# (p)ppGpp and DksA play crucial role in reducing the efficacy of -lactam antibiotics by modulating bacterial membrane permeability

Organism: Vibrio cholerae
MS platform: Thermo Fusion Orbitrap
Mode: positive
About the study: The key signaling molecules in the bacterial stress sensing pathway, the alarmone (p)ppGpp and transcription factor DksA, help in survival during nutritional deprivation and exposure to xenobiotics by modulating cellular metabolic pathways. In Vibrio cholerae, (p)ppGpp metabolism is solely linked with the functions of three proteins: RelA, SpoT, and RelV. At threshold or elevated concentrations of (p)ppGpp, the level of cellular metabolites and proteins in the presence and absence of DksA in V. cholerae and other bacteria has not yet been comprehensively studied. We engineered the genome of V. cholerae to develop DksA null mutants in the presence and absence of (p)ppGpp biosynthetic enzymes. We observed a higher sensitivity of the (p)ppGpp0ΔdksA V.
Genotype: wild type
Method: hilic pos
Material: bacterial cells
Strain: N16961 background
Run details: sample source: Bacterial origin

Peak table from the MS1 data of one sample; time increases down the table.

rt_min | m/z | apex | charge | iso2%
16.96 | 141.0053 | 6.9e3 | - | -
16.96 | 158.9221 | 5.9e3 | - | -
16.98 | 176.0929 | 7.7e3 | - | -
16.98 | 332.8110 | 6.4e3 | - | -
17.01 | 444.4050 | 7.9e3 | - | -
17.04 | 201.1121 | 6.1e3 | - | -
17.04 | 297.2401 | 6.0e3 | - | -
17.04 | 302.8688 | 5.8e3 | - | -
17.07 | 209.1536 | 1.0e4 | - | -
17.07 | 145.1336 | 5.7e3 | - | -
17.10 | 297.1688 | 5.3e4 | 1 | -
17.10 | 160.0455 | 9.4e3 | - | -
17.10 | 176.0931 | 7.8e3 | - | -
17.13 | 158.0812 | 6.9e3 | - | -
17.13 | 123.1169 | 6.9e3 | - | -
17.19 | 259.2129 | 3.1e4 | - | -
17.19 | 263.2491 | 9.6e3 | - | -
17.19 | 284.7795 | 5.9e3 | - | -
17.22 | 466.1487 | 7.0e3 | - | -
17.22 | 177.0547 | 6.3e3 | - | -
17.25 | 199.0390 | 1.5e4 | - | -
17.25 | 266.8392 | 9.7e3 | - | -
17.25 | 202.0561 | 8.5e3 | - | -
17.25 | 213.1485 | 6.3e3 | - | -
17.25 | 199.1329 | 5.8e3 | - | -
17.28 | 226.1591 | 8.0e3 | - | -
17.31 | 180.1594 | 1.8e4 | - | -
17.31 | 195.1229 | 1.6e4 | - | -
17.31 | 86.0966 | 6.6e3 | - | -
17.34 | 176.0231 | 1.2e4 | - | -
17.34 | 376.7880 | 6.0e3 | - | -
17.37 | 197.1536 | 1.1e4 | - | -
17.37 | 185.0921 | 6.1e3 | - | -
17.37 | 611.1847 | 5.7e3 | - | -
17.40 | 122.0601 | 9.6e3 | - | -
17.43 | 184.0455 | 3.1e4 | - | -
17.43 | 157.0860 | 9.0e3 | - | -
17.43 | 306.2429 | 6.5e3 | - | -
17.46 | 200.0230 | 8.1e4 | - | -
17.46 | 141.1638 | 1.8e4 | - | -
17.46 | 276.2534 | 8.0e3 | - | -
17.46 | 263.2490 | 6.8e3 | - | -
17.49 | 219.0176 | 1.4e4 | - | -
17.49 | 179.0638 | 6.8e3 | - | -
17.49 | 201.1485 | 6.0e3 | - | -
17.52 | 215.1642 | 1.1e4 | - | -
17.52 | 283.2248 | 5.7e3 | - | -
17.55 | 217.1799 | 7.5e3 | - | -
17.58 | 286.2378 | 9.1e3 | - | -
17.58 | 171.1016 | 8.3e3 | - | -
17.58 | 472.5765 | 7.0e3 | - | -
17.58 | 334.3034 | 6.8e3 | - | -
17.58 | 286.7765 | 5.9e3 | - | -
17.61 | 144.1020 | 9.4e3 | - | -
17.61 | 386.6939 | 6.9e3 | - | -
17.61 | 180.1019 | 6.0e3 | - | -
17.63 | 158.0125 | 6.3e4 | - | -
17.63 | 176.0931 | 7.0e3 | - | -
17.66 | 211.1693 | 7.6e3 | - | -
17.66 | 138.0550 | 6.7e3 | - | -
17.66 | 426.6944 | 6.4e3 | - | -
17.66 | 167.0485 | 5.7e3 | - | -
17.66 | 116.0969 | 5.7e3 | - | -
17.69 | 141.0911 | 1.2e4 | - | -
17.69 | 429.0890 | 9.4e3 | - | -
17.69 | 326.8515 | 6.8e3 | - | -
17.69 | 213.1485 | 6.3e3 | - | -
17.72 | 277.2653 | 2.4e4 | - | -
17.72 | 99.0554 | 7.5e3 | - | -
17.72 | 448.1171 | 6.2e3 | - | -
17.72 | 366.7306 | 5.7e3 | - | -
17.75 | 167.1067 | 1.1e4 | - | -
17.78 | 137.1325 | 5.6e4 | - | -
17.78 | 234.1336 | 1.3e4 | - | -
17.78 | 151.1118 | 1.0e4 | - | -
17.78 | 145.1336 | 5.8e3 | - | -
17.84 | 213.1849 | 1.1e4 | - | -
17.84 | 97.0649 | 7.9e3 | - | -
17.87 | 124.0394 | 5.7e4 | - | -
17.87 | 98.9755 | 1.8e4 | - | -
17.87 | 257.2476 | 9.6e3 | - | -
17.87 | 127.0503 | 6.2e3 | - | -
17.90 | 187.0965 | 6.1e3 | - | -
17.90 | 160.0969 | 6.0e3 | - | -
17.93 | 142.0350 | 1.9e4 | - | -
17.93 | 126.0550 | 9.8e3 | - | -
17.93 | 309.2274 | 7.1e3 | - | -
17.93 | 272.2222 | 5.8e3 | - | -
17.93 | 151.9746 | 5.8e3 | - | -
17.96 | 199.1693 | 8.8e4 | 1 | -
17.96 | 139.0754 | 2.3e4 | - | -
17.96 | 118.0686 | 1.4e4 | - | -
17.96 | 414.6181 | 6.9e3 | - | -
17.96 | 320.3161 | 6.1e3 | - | -
17.96 | 137.0710 | 5.9e3 | - | -
17.96 | 611.1847 | 5.8e3 | - | -
17.99 | 73.0650 | 1.8e4 | - | -
17.99 | 75.0918 | 8.8e3 | - | -
17.99 | 138.1359 | 8.0e3 | - | -
17.99 | 176.0930 | 7.3e3 | - | -
18.02 | 125.0962 | 1.4e4 | - | -
18.02 | 116.9860 | 8.0e3 | - | -
18.02 | 128.1071 | 7.4e3 | - | -
18.02 | 121.1013 | 6.5e3 | - | -
18.02 | 408.7229 | 6.1e3 | - | -
18.05 | 247.2268 | 2.4e4 | - | -
18.05 | 234.2428 | 2.1e4 | - | -
18.08 | 153.1274 | 3.0e4 | - | -
18.08 | 86.0602 | 1.5e4 | - | -
18.08 | 371.1013 | 1.3e4 | - | -
18.08 | 466.1486 | 7.8e3 | - | -
18.08 | 170.1176 | 6.7e3 | - | -
18.08 | 89.0711 | 5.9e3 | - | -
18.11 | 195.1228 | 1.2e4 | - | -
18.11 | 136.1050 | 1.1e4 | - | -
18.11 | 114.0551 | 8.0e3 | - | -
18.14 | 287.2217 | 8.4e4 | - | -
18.14 | 177.0071 | 1.7e4 | - | -
18.14 | 255.2319 | 1.7e4 | - | -
18.14 | 111.0806 | 1.3e4 | - | -
18.14 | 137.1074 | 7.9e3 | - | -
18.17 | 201.0264 | 6.4e3 | - | -
18.20 | 71.0857 | 1.6e4 | - | -
18.20 | 113.0598 | 8.3e3 | - | -
18.20 | 141.0659 | 7.9e3 | - | -
18.20 | 183.1380 | 7.0e3 | - | -
18.20 | 129.0659 | 6.4e3 | - | -
18.20 | 81.0171 | 6.2e3 | - | -
18.23 | 446.1195 | 3.6e4 | - | -
18.23 | 143.1067 | 2.0e4 | - | -
18.23 | 127.1118 | 1.2e4 | - | -
18.23 | 127.0754 | 1.2e4 | - | -
18.23 | 163.0390 | 9.0e3 | - | -
18.23 | 201.1485 | 7.1e3 | - | -
18.26 | 79.0214 | 8.6e4 | - | -
18.26 | 466.1397 | 2.4e4 | - | -
18.26 | 264.2534 | 1.8e4 | - | -
18.26 | 183.1016 | 9.9e3 | - | -
18.26 | 138.9195 | 9.6e3 | - | -
18.26 | 372.8300 | 6.2e3 | - | -
18.26 | 129.1275 | 5.7e3 | - | -
18.29 | 185.1536 | 1.3e4 | - | -
18.29 | 221.1384 | 7.2e3 | - | -
18.29 | 202.1074 | 7.0e3 | - | -
18.32 | 152.1282 | 2.1e4 | - | -
18.32 | 99.1170 | 8.2e3 | - | -
18.32 | 141.0053 | 6.4e3 | - | -
18.34 | 133.0860 | 1.8e4 | - | -
18.34 | 241.2163 | 1.1e4 | - | -
18.34 | 253.2162 | 6.5e3 | - | -
18.37 | 195.9771 | 8.6e3 | - | -
18.37 | 434.7466 | 5.9e3 | - | -
18.37 | 334.3034 | 5.7e3 | - | -
18.40 | 111.1169 | 2.7e4 | - | -
18.40 | 305.2516 | 2.5e4 | - | -
18.40 | 447.1166 | 2.4e4 | 1 | -
18.40 | 271.2268 | 1.3e4 | - | -
18.40 | 219.1744 | 7.5e3 | - | -
18.40 | 141.1275 | 6.0e3 | - | -
18.43 | 420.3190 | 3.6e4 | - | -
18.43 | 286.7765 | 6.8e3 | - | -
18.43 | 283.2632 | 6.6e3 | - | -
18.43 | 176.0929 | 6.4e3 | - | -
18.43 | 376.7879 | 6.4e3 | - | -
18.46 | 195.1228 | 1.6e4 | - | -
18.46 | 276.2534 | 9.0e3 | - | -
18.46 | 145.0972 | 7.5e3 | - | -
18.46 | 159.1016 | 7.3e3 | - | -
18.49 | 217.2162 | 1.1e4 | - | -
18.49 | 72.0445 | 7.9e3 | - | -
18.49 | 138.0550 | 6.2e3 | - | -
18.49 | 126.0663 | 5.9e3 | - | -
18.52 | 288.2250 | 1.6e4 | - | -
18.52 | 158.9965 | 1.5e4 | - | -
18.52 | 469.2772 | 6.7e3 | - | -
18.52 | 79.0544 | 6.0e3 | - | -
18.55 | 171.1380 | 2.3e4 | - | -
18.55 | 188.1281 | 7.8e3 | - | -
18.55 | 129.0911 | 7.6e3 | - | -
18.55 | 328.7356 | 7.2e3 | - | -
18.55 | 372.3191 | 5.9e3 | - | -
18.58 | 483.0760 | 1.7e4 | - | -
18.58 | 84.0445 | 1.2e4 | - | -
18.61 | 81.0700 | 2.1e4 | - | -
18.61 | 140.1152 | 2.0e4 | - | -
18.61 | 136.0758 | 1.3e4 | - | -
18.61 | 283.2247 | 7.3e3 | - | -
18.61 | 253.1799 | 6.9e3 | - | -
18.61 | 485.0735 | 6.1e3 | - | -
18.61 | 394.3470 | 5.7e3 | - | -
18.64 | 207.1744 | 1.1e4 | - | -
18.64 | 177.1122 | 7.5e3 | - | -
18.64 | 190.1074 | 6.5e3 | - | -
18.64 | 332.8110 | 5.8e3 | - | -
18.67 | 218.0336 | 1.7e4 | - | -
18.70 | 139.0503 | 1.5e4 | - | -
18.70 | 169.1223 | 1.2e4 | - | -
18.70 | 221.1536 | 9.1e3 | - | -
18.70 | 181.1223 | 7.6e3 | - | -
18.70 | 129.1275 | 6.1e3 | - | -
18.70 | 100.0217 | 5.9e3 | - | -
18.73 | 155.1067 | 1.3e4 | - | -
18.73 | 162.0761 | 8.4e3 | - | -
18.73 | 334.7903 | 6.8e3 | - | -
18.73 | 95.0856 | 6.8e3 | - | -
18.73 | 120.0809 | 5.8e3 | - | -
18.76 | 101.0598 | 3.0e4 | - | -
18.76 | 116.0166 | 2.3e4 | - | -
18.76 | 187.1329 | 6.9e3 | - | -
18.76 | 270.8849 | 6.7e3 | - | -
18.76 | 100.0394 | 6.0e3 | - | -
18.76 | 300.2898 | 5.8e3 | - | -
18.79 | 195.1229 | 1.9e4 | - | -
18.79 | 95.0605 | 9.8e3 | - | -
18.79 | 123.0846 | 8.4e3 | - | -
18.82 | 195.0877 | 1.1e4 | - | -
18.82 | 106.0864 | 6.6e3 | - | -
18.82 | 484.6529 | 6.5e3 | - | -
18.82 | 334.3034 | 5.8e3 | - | -
18.85 | 115.0755 | 1.6e4 | - | -
18.85 | 280.9498 | 6.0e3 | - | -
18.88 | 101.0711 | 7.2e3 | - | -
18.88 | 201.0264 | 6.3e3 | - | -
18.91 | 109.0649 | 6.2e3 | - | -
18.91 | 253.2163 | 6.2e3 | - | -
18.91 | 155.0816 | 6.1e3 | - | -
18.91 | 229.1435 | 5.8e3 | - | -
18.94 | 123.0554 | 8.0e4 | - | -
18.94 | 109.1013 | 1.1e4 | - | -
18.94 | 160.0969 | 7.6e3 | - | -
18.97 | 144.0656 | 8.8e3 | - | -
18.97 | 402.6681 | 6.8e3 | - | -
18.99 | 131.0816 | 2.8e4 | - | -
18.99 | 116.0707 | 2.4e4 | - | -
18.99 | 125.0598 | 7.4e3 | - | -
18.99 | 129.0772 | 6.9e3 | - | -
18.99 | 145.1336 | 6.3e3 | - | -
19.02 | 134.0812 | 1.1e4 | - | -
19.02 | 143.0816 | 7.5e3 | - | -
19.05 | 297.2173 | 2.8e4 | - | -
19.05 | 132.0656 | 1.5e4 | - | -
19.05 | 125.0710 | 1.3e4 | - | -
19.05 | 173.1173 | 8.7e3 | - | -
19.05 | 129.0659 | 7.4e3 | - | -
19.05 | 323.2987 | 5.9e3 | - | -
19.08 | 75.0555 | 1.9e4 | - | -
19.08 | 113.0711 | 1.2e4 | - | -
19.08 | 236.1129 | 9.6e3 | - | -
19.08 | 176.0932 | 8.5e3 | - | -
19.11 | 115.0885 | 9.2e3 | - | -
19.11 | 227.2006 | 9.1e3 | - | -
19.11 | 129.1387 | 6.5e3 | - | -
19.11 | 328.7355 | 6.3e3 | - | -
19.14 | 96.0445 | 1.0e4 | - | -
19.14 | 426.6944 | 6.0e3 | - | -
19.17 | 195.1228 | 1.7e4 | - | -
19.17 | 90.0551 | 1.5e4 | - | -
19.17 | 153.0911 | 8.5e3 | - | -
19.17 | 284.8054 | 6.9e3 | - | -
19.17 | 286.8027 | 6.2e3 | - | -
19.17 | 126.0914 | 6.2e3 | - | -
19.17 | 137.0710 | 6.0e3 | - | -
19.17 | 115.0503 | 5.8e3 | - | -
19.20 | 164.1363 | 1.3e4 | - | -
19.20 | 102.0551 | 1.2e4 | - | -
19.20 | 276.2533 | 7.0e3 | - | -
19.20 | 292.7926 | 7.0e3 | - | -
19.23 | 87.0442 | 9.3e3 | - | -
19.23 | 120.9663 | 6.4e3 | - | -
19.23 | 99.0918 | 5.8e3 | - | -
19.26 | 146.0812 | 1.4e4 | - | -
19.26 | 272.2221 | 8.6e3 | - | -
19.26 | 235.1904 | 6.9e3 | - | -
19.26 | 199.1329 | 5.8e3 | - | -
19.29 | 263.2493 | 9.0e3 | - | -
19.29 | 289.1412 | 6.5e3 | - | -
19.29 | 129.0911 | 6.0e3 | - | -
19.32 | 104.0707 | 1.7e4 | - | -
19.32 | 183.1380 | 8.0e3 | - | -
19.32 | 274.8265 | 6.6e3 | - | -
19.35 | 457.2716 | 8.4e3 | - | -
19.35 | 255.2431 | 6.9e3 | - | -
19.35 | 170.1288 | 6.6e3 | - | -
19.35 | 320.8401 | 6.4e3 | - | -
19.35 | 406.7437 | 5.7e3 | - | -
19.38 | 194.1176 | 5.7e4 | - | -
19.38 | 151.0965 | 2.2e4 | - | -
19.38 | 297.2420 | 1.1e4 | - | -
19.38 | 295.2268 | 8.0e3 | - | -
19.38 | 460.6264 | 5.9e3 | - | -
19.41 | 299.2581 | 1.8e4 | - | -
19.41 | 318.8427 | 1.1e4 | - | -
19.41 | 375.0794 | 1.1e4 | - | -
19.41 | 374.6860 | 7.1e3 | - | -
19.41 | 190.9573 | 6.6e3 | - | -
19.41 | 133.1336 | 6.1e3 | - | -
19.44 | 389.0950 | 3.8e4 | - | -
19.44 | 463.0277 | 1.4e4 | - | -
19.44 | 469.2771 | 6.0e3 | - | -
19.47 | 403.1107 | 3.1e4 | - | -
19.47 | 373.1211 | 1.5e4 | - | -
19.47 | 387.1367 | 1.2e4 | - | -
19.47 | 359.9881 | 6.3e3 | - | -
19.50 | 186.1489 | 6.4e3 | - | -
19.53 | 166.0863 | 2.1e4 | - | -
19.53 | 226.1802 | 1.6e4 | - | -
19.53 | 332.2797 | 7.6e3 | - | -
19.53 | 120.0557 | 6.4e3 | - | -
19.56 | 169.1336 | 5.0e4 | - | -
19.56 | 332.1623 | 5.0e4 | 1 | -
19.56 | 818.3595 | 2.5e4 | - | -
19.56 | 616.4634 | 1.4e4 | - | -
19.56 | 212.1645 | 1.2e4 | - | -
19.59 | 556.4420 | 8.0e4 | 1 | -
19.59 | 600.4682 | 7.4e4 | 1 | -
19.59 | 484.2542 | 7.2e4 | 1 | -
19.59 | 702.5363 | 6.4e4 | 1 | -
19.59 | 644.4945 | 4.6e4 | - | -
19.59 | 746.5626 | 4.3e4 | - | -
19.59 | 672.5258 | 4.0e4 | - | -
19.59 | 688.5205 | 3.8e4 | - | -
19.59 | 634.4526 | 3.1e4 | - | -
19.59 | 327.0082 | 3.0e4 | - | -
19.59 | 329.0052 | 2.8e4 | - | -
19.59 | 716.5519 | 2.7e4 | - | -
19.59 | 528.4107 | 2.4e4 | - | -
19.59 | 238.1802 | 2.4e4 | - | -
19.59 | 732.5468 | 2.4e4 | - | -
19.59 | 790.5886 | 2.4e4 | - | -
19.59 | 484.3846 | 2.3e4 | - | -
19.59 | 278.1751 | 2.2e4 | - | -
19.59 | 572.4371 | 2.0e4 | - | -
19.59 | 194.1539 | 1.9e4 | - | -
19.59 | 396.3322 | 1.8e4 | - | -
19.59 | 267.1720 | 1.4e4 | - | -
19.59 | 505.1834 | 1.2e4 | - | -
19.59 | 446.2385 | 1.1e4 | - | -
19.59 | 310.2014 | 1.1e4 | - | -
19.59 | 330.2639 | 1.1e4 | - | -
19.59 | 679.4394 | 1.1e4 | - | -
19.59 | 134.0714 | 9.2e3 | - | -
19.59 | 69.0449 | 8.4e3 | - | -
19.59 | 314.2690 | 8.2e3 | - | -
19.62 | 468.3896 | 8.4e4 | 1 | -
19.62 | 496.4209 | 8.4e4 | 1 | -
19.62 | 584.4733 | 7.9e4 | 1 | -
19.62 | 540.4471 | 7.8e4 | 1 | -
19.62 | 452.3947 | 7.4e4 | 1 | -
19.62 | 343.2956 | 6.8e4 | - | -
19.62 | 394.3529 | 5.6e4 | - | -
19.62 | 424.3634 | 5.6e4 | 1 | -
19.62 | 628.4996 | 5.4e4 | 1 | -
19.62 | 432.2381 | 5.0e4 | 1 | -
19.62 | 205.0859 | 4.9e4 | - | -
19.62 | 408.3684 | 4.2e4 | - | -
19.62 | 546.4000 | 3.5e4 | - | -
19.62 | 502.3739 | 3.3e4 | - | -
19.62 | 590.4264 | 3.3e4 | - | -
19.62 | 380.3371 | 3.2e4 | - | -
19.62 | 473.2647 | 3.1e4 | - | -
19.62 | 346.2773 | 2.6e4 | - | -
19.62 | 209.1649 | 2.6e4 | - | -
19.62 | 228.1958 | 2.3e4 | - | -
19.62 | 458.3477 | 2.2e4 | - | -
19.62 | 415.2117 | 2.1e4 | - | -
19.62 | 678.4790 | 1.9e4 | - | -
19.62 | 503.3346 | 1.7e4 | - | -
19.62 | 591.3873 | 1.7e4 | - | -
19.62 | 532.3845 | 1.7e4 | - | -
19.62 | 547.3607 | 1.6e4 | - | -
19.62 | 306.3003 | 1.6e4 | - | -
19.62 | 223.0965 | 1.6e4 | - | -
19.62 | 288.2534 | 1.4e4 | - | -
19.62 | 488.3582 | 1.3e4 | - | -
19.62 | 403.2328 | 1.3e4 | - | -
19.62 | 517.3502 | 1.3e4 | - | -
19.62 | 272.2584 | 1.2e4 | - | -
19.62 | 294.2066 | 1.0e4 | - | -
19.62 | 372.8300 | 7.5e3 | - | -
19.62 | 173.0823 | 7.2e3 | - | -
19.62 | 113.0823 | 7.1e3 | - | -
19.65 | 293.1748 | 6.0e4 | 1 | -
19.65 | 353.0787 | 5.0e4 | 1 | -
19.65 | 332.1493 | 5.0e4 | - | -
19.65 | 315.1227 | 4.7e4 | - | -
19.65 | 343.1541 | 3.6e4 | - | -
19.65 | 307.1904 | 3.6e4 | - | -
19.65 | 163.0754 | 3.5e4 | - | -
19.65 | 371.3265 | 3.3e4 | - | -
19.65 | 208.1696 | 3.1e4 | - | -
19.65 | 210.1853 | 2.6e4 | - | -
19.65 | 360.1806 | 2.3e4 | - | -
19.65 | 318.2064 | 2.2e4 | - | -
19.65 | 364.3422 | 2.1e4 | - | -
19.65 | 381.1099 | 2.0e4 | - | -
19.65 | 88.0217 | 1.9e4 | - | -
19.65 | 335.0142 | 1.7e4 | - | -
19.65 | 404.9556 | 1.7e4 | - | -
19.65 | 428.3372 | 1.6e4 | - | -
19.65 | 331.1306 | 1.6e4 | - | -
